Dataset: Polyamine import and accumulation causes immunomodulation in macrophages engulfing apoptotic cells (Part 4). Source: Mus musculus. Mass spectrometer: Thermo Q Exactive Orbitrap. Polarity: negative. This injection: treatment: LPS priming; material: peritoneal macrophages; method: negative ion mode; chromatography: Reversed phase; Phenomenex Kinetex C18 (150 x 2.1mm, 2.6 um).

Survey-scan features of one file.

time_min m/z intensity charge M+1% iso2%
0.72 778.956 9.1e4 - - -
0.72 833.970 2.9e4 - - -
0.72 496.009 2.6e4 - - -
0.72 118.040 2.3e4 - - -
0.72 126.960 1.9e4 - - -
0.73 112.980 4.9e4 - - -
0.73 759.960 2.7e4 - - -
0.73 717.975 4.6e4 - - -
0.73 654.962 2.7e4 - - -
0.74 655.948 4.0e4 - - -
0.74 797.942 2.5e4 - - -
0.75 669.966 4.7e4 - - -
0.75 112.980 4.6e4 - - -
0.75 808.945 4.3e4 - - -
0.75 684.966 3.6e4 - - -
0.75 568.964 2.6e4 - - -
0.75 752.952 2.4e4 - - -
0.75 870.902 2.0e4 - - -
0.75 442.002 1.2e5 - - -
0.75 888.989 5.9e4 - - -
0.75 635.972 5.1e4 - - -
0.75 683.981 4.7e4 - - -
0.75 621.956 4.6e4 - - -
0.75 647.953 4.4e4 - - -
0.75 737.951 3.8e4 - - -
0.75 636.952 3.7e4 - - -
0.75 609.967 3.1e4 - - -
0.75 553.036 2.8e4 - - -
0.75 648.940 2.6e4 - - -
0.75 290.990 2.5e4 - - -
0.75 826.962 2.4e4 - - -
0.75 812.944 2.3e4 - - -
0.75 126.055 2.2e4 - - -
0.75 150.066 2.0e4 - - -
0.76 644.937 4.5e4 - - -
0.76 732.980 4.1e4 - - -
0.76 746.996 3.5e4 - - -
0.76 800.961 3.0e4 - - -
0.76 904.966 2.9e4 - - -
0.76 740.955 2.8e4 - - -
0.76 471.990 2.7e4 - - -
0.76 672.002 2.5e4 - - -
0.76 127.009 2.4e4 - - -
0.76 436.927 2.2e4 - - -
0.76 389.988 2.1e4 - - -
0.76 169.061 1.6e4 - - -
0.76 745.942 2.9e4 - - -
0.76 428.940 2.2e4 - - -
0.77 928.943 4.3e4 - - -
0.77 677.953 4.1e4 - - -
0.77 751.967 3.9e4 - - -
0.77 890.949 2.8e4 - - -
0.77 602.958 2.3e4 - - -
0.78 649.009 6.3e4 - - -
0.78 822.964 3.1e4 - - -
0.78 876.932 3.0e4 - - -
0.78 832.924 2.7e4 - - -
0.78 785.961 2.6e4 - - -
0.78 629.466 2.4e4 - - -
0.78 819.952 2.3e4 - - -
0.78 848.974 2.3e4 - - -
0.78 157.061 2.3e4 - - -
0.78 667.930 2.2e4 - - -
0.78 773.980 3.6e4 - - -
0.78 793.973 2.3e4 - - -
0.78 486.006 2.2e4 - - -
0.78 144.023 2.0e4 - - -
0.78 568.009 1.9e4 - - -
0.79 347.011 2.5e4 - - -
0.79 763.949 2.4e4 - - -
0.79 322.000 2.2e4 - - -
0.79 443.003 2.0e4 - - -
0.79 183.004 1.7e4 - - -
0.79 472.985 1.7e4 - - -
0.80 942.961 4.3e4 - - -
0.80 726.940 3.5e4 - - -
0.80 855.983 2.9e4 - - -
0.80 725.966 2.8e4 - - -
0.80 970.991 2.5e4 - - -
0.80 787.997 2.2e4 - - -
0.80 747.977 2.2e4 - - -
0.80 404.003 2.1e4 - - -
0.80 623.991 1.8e4 - - -
0.81 538.020 1.2e5 - - -
0.81 567.006 1.0e5 - - -
0.81 696.952 1.0e5 - - -
0.81 769.010 1.0e5 - - -
0.81 754.996 8.0e4 - - -
0.81 783.026 6.7e4 - - -
0.81 860.958 6.6e4 - - -
0.81 851.012 6.1e4 - - -
0.81 688.010 5.4e4 - - -
0.81 744.962 4.5e4 - - -
0.81 360.999 4.0e4 - - -
0.81 698.985 3.4e4 - - -
0.81 797.041 3.3e4 - - -
0.81 798.999 3.3e4 - - -
0.81 650.970 3.3e4 - - -
0.81 758.977 3.1e4 - - -
0.81 865.027 3.0e4 - - -
